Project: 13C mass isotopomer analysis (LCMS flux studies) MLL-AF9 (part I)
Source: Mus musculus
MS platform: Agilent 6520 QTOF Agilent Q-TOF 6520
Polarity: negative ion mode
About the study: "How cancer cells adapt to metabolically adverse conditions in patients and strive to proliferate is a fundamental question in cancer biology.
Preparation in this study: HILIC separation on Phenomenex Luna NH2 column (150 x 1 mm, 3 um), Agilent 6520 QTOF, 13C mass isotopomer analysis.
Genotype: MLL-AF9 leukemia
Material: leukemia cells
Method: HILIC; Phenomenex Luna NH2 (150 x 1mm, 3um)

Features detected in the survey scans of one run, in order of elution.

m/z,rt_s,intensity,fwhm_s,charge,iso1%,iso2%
169.006,317,1.6e3,23,-,-,-
862.560,317,1.6e3,26,-,-,-
688.609,318,2.0e3,13,-,-,-
621.471,318,1.4e3,26,-,-,-
228.081,319,2.2e3,22,-,-,-
649.298,319,1.3e3,47,-,-,-
596.290,319,1.2e3,39,-,-,-
821.553,320,2.0e3,17,-,-,-
586.341,320,1.6e3,38,1,34,-
557.308,320,1.6e3,58,-,-,-
141.016,320,1.4e3,134,-,-,-
261.058,320,1.4e3,18,-,-,-
733.564,320,1.3e3,21,-,-,-
359.115,320,1.2e3,19,-,-,-
778.529,321,3.6e3,52,1,49,-
795.520,321,2.9e3,32,-,-,-
730.566,321,1.2e3,16,-,-,-
622.480,322,1.3e3,23,-,-,-
690.549,322,1.2e3,13,-,-,-
517.148,323,1.5e3,80,-,-,-
217.028,324,4.6e3,47,-,-,-
850.604,324,1.7e3,10,1,64,-
866.554,324,1.3e3,34,-,-,-
115.075,325,4.4e3,60,-,-,-
689.559,325,2.4e3,21,-,-,-
801.556,325,2.2e3,63,-,-,-
326.035,325,1.7e3,19,-,-,-
698.568,325,1.5e3,21,-,-,-
377.086,325,1.4e3,35,-,-,-
333.100,326,1.3e3,8,-,-,-
809.537,328,1.6e3,24,-,-,-
700.543,328,1.3e3,6,-,-,-
831.285,328,1.3e3,114,1,56,-
327.032,329,3.0e3,79,1,33,-
826.565,329,2.4e3,63,1,59,-
829.285,329,1.9e3,173,-,-,-
480.370,329,1.6e3,31,-,-,-
331.100,329,1.3e3,20,-,-,-
347.091,329,1.3e3,23,-,-,-
645.463,329,1.3e3,5,-,-,-
698.573,330,1.6e3,13,-,-,-
780.534,330,1.3e3,13,-,-,-
256.235,330,1.2e3,131,-,-,-
799.535,331,1.5e3,31,-,-,-
754.555,331,1.5e3,63,-,-,-
705.535,331,1.2e3,19,-,-,-
597.479,333,3.5e3,48,-,-,-
345.091,333,2.4e3,36,-,-,-
820.621,333,2.3e3,38,-,-,-
849.651,333,1.9e3,94,-,-,-
850.618,333,1.5e3,20,-,-,-
515.277,333,1.5e3,44,-,-,-
758.553,333,1.4e3,8,-,-,-
396.276,333,1.2e3,28,-,-,-
777.550,334,2.3e3,56,-,-,-
330.918,334,1.4e3,27,-,-,-
687.582,336,2.7e3,6,-,-,-
804.552,336,2.5e3,51,-,-,-
695.503,336,1.6e3,9,-,-,-
887.584,336,1.3e3,17,-,-,-
764.565,337,4.8e3,24,-,-,-
289.061,337,1.8e3,30,-,-,-
866.563,337,1.7e3,27,-,-,-
758.547,337,1.4e3,51,-,-,-
872.546,338,2.8e3,45,-,-,-
803.559,338,2.7e3,52,-,-,-
821.535,338,2.7e3,61,-,-,-
770.534,338,1.9e3,63,-,-,-
696.177,338,1.4e3,194,-,-,-
700.543,338,1.2e3,6,-,-,-
445.130,339,2.2e3,253,-,-,-
827.582,339,1.6e3,22,-,-,-
712.494,340,2.6e3,45,-,-,-
836.593,340,1.4e3,18,-,-,-
271.152,340,1.3e3,27,-,-,-
258.920,341,3.7e3,66,-,-,-
670.618,342,3.1e3,193,-,-,-
690.534,342,1.7e3,19,-,-,-
235.179,342,1.6e3,41,-,-,-
824.474,342,1.5e3,10,-,-,-
598.478,343,2.4e3,45,-,-,-
242.175,343,1.8e3,36,-,-,-
232.924,343,1.5e3,61,-,-,-
329.094,343,1.3e3,11,-,-,-
580.079,343,1.2e3,60,-,-,-
686.477,344,1.4e3,59,-,-,-
760.550,344,1.4e3,62,-,-,-
687.595,345,3.0e3,13,-,-,-
820.630,345,2.9e3,12,-,-,-
689.564,345,2.5e3,21,-,-,-
830.287,345,1.2e3,171,-,-,-
257.922,345,1.2e3,37,-,-,-
802.554,346,4.8e3,59,-,-,-
666.596,346,3.3e3,245,-,-,-
702.539,346,3.1e3,92,-,-,-
805.557,346,1.3e3,8,1,59,-
840.564,347,4.9e3,16,-,-,-
777.556,347,1.8e3,6,-,-,-
330.918,347,1.4e3,34,-,-,-
805.546,347,1.3e3,40,1,59,-
691.525,347,1.3e3,11,-,-,-
677.545,348,2.5e3,109,-,-,-
559.467,348,2.3e3,48,-,-,-
443.234,348,2.0e3,27,-,-,-
695.497,348,1.6e3,36,-,-,-
248.044,348,1.2e3,27,-,-,-
274.051,350,1.8e3,73,-,-,-
703.535,351,2.0e3,81,1,43,60
873.553,351,1.2e3,47,-,-,-
399.051,352,2.5e3,135,-,-,-
517.152,352,1.2e3,13,-,-,-
845.556,353,4.5e3,59,-,-,-
369.239,353,3.5e3,87,-,-,-
208.933,353,1.9e3,70,-,-,-
678.549,353,1.5e3,66,-,-,-
671.622,353,1.4e3,35,-,-,-
713.503,353,1.4e3,65,-,-,-
733.554,354,2.6e3,60,-,-,-
727.994,354,1.7e3,6,-,-,-
982.993,354,1.6e3,6,-,-,-
705.990,354,1.4e3,5,-,-,-
808.547,354,1.2e3,12,-,-,-
824.576,355,2.2e3,29,-,-,-
345.092,355,2.2e3,9,-,-,-
689.573,355,1.9e3,20,-,-,-
669.604,355,1.8e3,91,-,-,-
799.541,355,1.5e3,32,-,-,-
289.062,355,1.4e3,9,-,-,-
672.614,355,1.2e3,42,-,-,-
848.626,356,2.7e3,18,-,-,-
312.907,356,1.5e3,47,-,-,-
74.025,356,1.2e3,15,-,-,-
249.031,357,4.7e3,19,-,-,-
841.574,357,3.2e3,56,-,-,-
326.034,357,2.0e3,44,-,-,-
718.438,358,4.3e3,50,-,-,-
847.646,358,3.2e3,48,-,-,-
743.517,358,3.1e3,47,-,-,-
619.436,358,2.5e3,102,-,-,-
826.476,358,1.8e3,8,-,-,-
699.502,358,1.7e3,30,-,-,-
771.527,358,1.2e3,73,-,-,-
701.515,359,2.9e3,87,-,-,-
824.480,359,2.3e3,36,-,-,-
649.471,359,1.7e3,100,-,-,-
331.100,359,1.2e3,59,-,-,-
645.457,360,1.8e3,29,-,-,-
660.543,361,4.5e3,75,-,-,-
847.541,361,4.2e3,44,-,-,-
719.448,361,1.4e3,30,-,-,-
761.552,362,3.2e3,26,-,-,-
560.464,362,2.2e3,49,1,37,-
345.093,362,2.0e3,45,-,-,-
329.092,362,1.2e3,46,-,-,-
788.545,362,1.2e3,41,-,-,-
588.477,363,1.6e3,56,-,-,-
329.090,363,1.3e3,22,-,-,-
668.603,364,3.5e3,209,-,-,-
289.058,365,2.0e3,17,-,-,-
784.548,365,1.9e3,40,-,-,-
707.527,365,1.5e3,53,-,-,-
642.589,365,1.4e3,110,1,53,48
347.088,365,1.3e3,17,-,-,-
227.200,365,1.3e3,68,-,-,-
261.056,366,2.1e3,69,-,-,-
679.545,366,1.7e3,116,-,-,-
826.543,366,1.6e3,23,-,-,-
848.625,367,2.8e3,9,-,-,-
466.161,368,1.7e3,25,-,-,-
401.049,368,1.4e3,84,-,-,-
590.484,368,1.4e3,61,-,-,-
699.494,370,1.6e3,30,-,-,-
866.588,372,1.6e3,57,1,69,-
827.560,372,1.3e3,40,-,-,-
796.551,373,2.8e3,27,-,-,-
515.277,373,1.6e3,44,-,-,-
249.033,374,4.2e3,9,-,-,-
667.599,378,1.7e3,205,-,-,-
215.031,378,1.3e3,14,-,-,-
672.618,378,1.2e3,7,-,-,-
321.075,379,1.4e3,28,-,-,-
773.155,379,1.3e3,156,-,-,-
610.486,381,3.9e3,38,-,-,-
289.057,381,1.9e3,4,-,-,-
242.176,382,1.9e3,16,-,-,-
748.539,382,1.4e3,12,-,-,-
743.538,383,2.7e3,68,-,-,-
443.234,384,2.4e3,14,1,32,-
822.592,384,2.2e3,17,-,-,-
359.110,384,1.7e3,15,-,-,-
611.489,384,1.6e3,50,1,38,-
850.645,386,1.4e3,7,-,-,-
466.156,387,2.0e3,10,-,-,-
851.497,387,1.6e3,66,-,-,-
271.099,388,3.3e3,129,-,-,-
215.033,388,1.4e3,10,-,-,-
479.173,389,1.6e3,81,-,-,-
838.551,389,1.4e3,18,-,-,-
821.543,390,2.3e3,23,-,-,-
193.063,390,1.4e3,41,-,-,-
